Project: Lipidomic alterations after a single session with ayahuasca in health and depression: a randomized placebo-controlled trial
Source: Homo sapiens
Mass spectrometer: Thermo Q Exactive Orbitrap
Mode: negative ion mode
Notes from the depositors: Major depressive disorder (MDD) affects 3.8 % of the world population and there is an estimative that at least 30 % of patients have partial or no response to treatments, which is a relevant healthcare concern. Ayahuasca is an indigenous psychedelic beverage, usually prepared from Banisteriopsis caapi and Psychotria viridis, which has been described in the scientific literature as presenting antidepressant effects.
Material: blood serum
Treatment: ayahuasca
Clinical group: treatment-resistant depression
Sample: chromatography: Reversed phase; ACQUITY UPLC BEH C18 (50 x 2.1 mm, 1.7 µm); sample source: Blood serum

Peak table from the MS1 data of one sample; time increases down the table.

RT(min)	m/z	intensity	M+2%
0.50	472.8417	9.9e4	-
0.50	521.2370	9.9e4	-
0.50	452.0721	8.7e4	-
0.50	312.7311	7.9e4	-
0.51	551.7684	2.1e5	-
0.51	766.6895	1.3e5	-
0.51	548.8624	1.3e5	-
0.51	550.8596	1.2e5	-
0.51	549.8602	1.0e5	-
0.51	489.2476	9.4e4	-
0.52	510.8098	3.0e5	-
0.52	376.9439	2.5e5	-
0.52	381.0324	1.7e5	-
0.52	529.8520	1.3e5	-
0.52	172.9502	1.3e5	-
0.52	310.9564	8.9e4	-
0.52	178.0953	8.4e4	-
0.53	470.8847	2.4e5	-
0.53	452.8733	1.7e5	-
0.53	458.0100	1.5e5	-
0.53	625.8395	1.5e5	-
0.53	353.9488	7.8e4	-
0.55	471.8822	1.9e5	-
0.55	282.9481	1.0e5	-
0.55	183.0047	8.3e4	-
0.56	494.8279	1.6e5	-
0.56	357.9744	1.0e5	-
0.56	607.8291	8.8e4	-
0.56	511.9319	7.5e4	-
0.57	172.9513	1.0e5	-
0.57	345.1555	8.1e4	-
0.57	339.2902	7.4e4	-
0.58	547.8627	3.3e5	-
0.58	451.8748	2.9e5	-
0.58	572.8050	2.2e5	-
0.58	470.2800	8.1e4	-
0.58	255.1238	7.9e4	-
0.59	433.9550	2.6e5	-
0.59	125.9000	2.0e5	-
0.59	385.9704	2.0e5	-
0.59	512.8384	1.7e5	-
0.59	356.9765	1.7e5	-
0.59	452.0720	1.0e5	-
0.59	654.8079	9.8e4	-
0.59	768.6885	9.2e4	-
0.59	271.2281	8.4e4	-
0.61	278.0006	4.0e5	-
0.61	307.9930	3.3e5	-
0.61	230.9346	2.1e5	-
0.61	546.2591	2.0e5	-
0.61	172.9655	1.3e5	-
0.62	299.1497	9.7e4	-
0.62	203.0925	7.9e4	-
0.63	188.8975	3.5e5	-
0.63	190.8945	2.8e5	-
0.63	241.0565	7.4e4	-
0.64	130.9921	3.4e5	-
0.64	375.8939	2.6e5	-
0.64	314.8733	9.2e4	-
0.65	127.0764	1.1e5	-
0.65	534.8202	9.5e4	-
0.65	382.0293	9.4e4	-
0.67	436.8582	1.2e5	-
0.67	617.7367	1.1e5	-
0.68	172.9503	1.3e5	-
0.69	224.0618	1.4e5	-
0.69	147.9630	9.7e4	-
0.70	148.9700	2.1e5	-
0.70	297.0078	1.0e5	-
0.70	537.3468	7.9e4	-
0.72	225.1131	8.0e4	-
0.73	170.9847	2.6e5	-
0.74	519.2402	2.6e5	-
0.74	136.8632	2.6e5	-
0.74	432.0138	2.1e5	-
0.74	416.9231	1.7e5	-
0.74	281.9737	1.5e5	-
0.74	113.0608	9.7e4	-
0.74	427.0504	9.0e4	-
0.74	408.9329	7.6e4	-
0.74	294.1791	7.5e4	-
0.75	282.9709	4.5e5	-
0.75	412.8739	4.3e5	-
0.75	520.8435	4.0e5	-
0.75	169.8339	4.0e5	-
0.75	212.0021	3.2e5	-
0.75	192.9585	2.7e5	-
0.75	167.8366	2.6e5	-
0.75	269.9008	2.5e5	-
0.75	165.0053	2.5e5	-
0.75	203.0019	2.5e5	-
0.75	192.9466	2.2e5	-
0.75	425.0531	2.0e5	-
0.75	188.9863	2.0e5	-
0.75	181.0003	2.0e5	-
0.75	350.8497	1.9e5	-
0.75	245.1028	1.9e5	-
0.75	141.0092	1.7e5	-
0.75	273.0981	1.2e5	-
0.75	243.1600	1.1e5	-
0.75	245.0487	1.0e5	-
0.75	313.1294	8.7e4	-
0.75	272.8953	8.2e4	-
0.75	227.0923	8.0e4	-
0.75	255.0874	8.0e4	-
0.75	285.2071	7.7e4	-
0.76	368.8821	3.1e5	-
0.76	414.8710	2.6e5	-
0.76	522.8407	2.4e5	-
0.76	171.8317	2.1e5	-
0.76	239.0921	2.0e5	-
0.76	251.9807	1.8e5	-
0.76	130.9573	1.8e5	-
0.76	430.9906	1.5e5	-
0.76	329.9585	1.4e5	-
0.76	182.0319	1.3e5	-
0.76	153.0192	1.2e5	-
0.76	301.1292	8.6e4	-
0.76	431.2283	8.6e4	-
0.76	275.0565	7.9e4	-
0.78	271.9847	4.0e5	-
0.78	257.9691	3.0e5	-
0.78	290.8835	1.7e5	-
0.78	251.9985	1.7e5	-
0.78	230.9165	1.6e5	-
0.78	372.8861	1.4e5	-
0.78	397.2050	1.3e5	-
0.78	198.9755	1.3e5	-
0.78	444.2619	1.3e5	-
0.78	360.9486	1.2e5	-
0.78	425.2003	1.1e5	-
0.78	312.9195	8.4e4	-
0.78	229.1078	8.2e4	-
0.78	289.1292	7.5e4	-
0.79	140.9128	2.7e5	-
0.79	128.0353	1.9e5	-
0.79	142.9097	1.3e5	-
0.79	140.9717	1.2e5	-
0.80	297.9959	2.4e5	-
0.80	369.1740	2.0e5	-
0.80	362.9816	8.5e4	-
0.80	267.1240	8.0e4	-
0.81	241.0869	1.7e5	-
0.81	125.9000	1.6e5	-
0.81	117.0557	8.7e4	-
0.81	223.7984	8.6e4	-
0.81	253.1442	8.0e4	-
0.82	140.9719	2.3e5	-
0.82	146.9180	8.4e4	-
0.84	144.0276	2.7e5	-
0.84	146.9597	1.7e5	-
0.84	440.9490	1.4e5	-
0.84	159.1025	1.3e5	-
0.84	137.0355	1.1e5	-
0.84	207.0660	8.4e4	-
0.84	436.8576	8.4e4	-
0.85	297.0078	1.7e5	-
0.85	345.0152	1.2e5	-
0.85	145.0869	1.1e5	-
0.85	329.2332	8.8e4	-
0.86	358.9451	3.0e5	-
0.86	242.1761	2.6e5	-
0.86	213.0256	1.9e5	-
0.86	467.3120	1.6e5	-
0.86	173.1182	1.3e5	-
0.86	311.1400	1.1e5	-
0.86	146.0458	1.1e5	-
0.86	172.9651	9.1e4	-
0.86	147.0129	7.8e4	-
0.87	141.0621	2.4e5	-
0.87	449.1500	1.7e5	-
0.87	263.0124	1.3e5	-
0.87	309.1708	1.3e5	-
0.87	220.1464	1.2e5	-
0.87	155.1076	8.6e4	-
0.87	358.8914	7.9e4	-
0.87	305.0593	7.5e4	-
0.87	209.0670	7.4e4	-
0.87	364.9508	7.4e4	-
0.89	375.1785	4.6e5	-
0.89	236.1052	4.0e5	-
0.89	221.1544	2.7e5	-
0.89	291.0075	2.0e5	-
0.89	378.1533	1.9e5	-
0.89	356.9754	1.5e5	-
0.89	373.0103	1.5e5	-
0.89	254.9065	1.5e5	-
0.89	447.1341	1.3e5	-
0.89	141.0043	7.9e4	-
0.90	174.0018	4.1e5	-
0.90	239.1289	2.1e5	-
0.90	616.8227	9.8e4	-
0.90	416.8837	9.6e4	-
0.90	249.1495	8.0e4	-
0.91	151.0259	2.7e5	-
0.91	125.9000	1.5e5	-
0.91	146.9826	1.4e5	-
0.91	141.0259	1.3e5	-
0.92	171.0274	3.4e5	-
0.92	224.0232	3.0e5	-
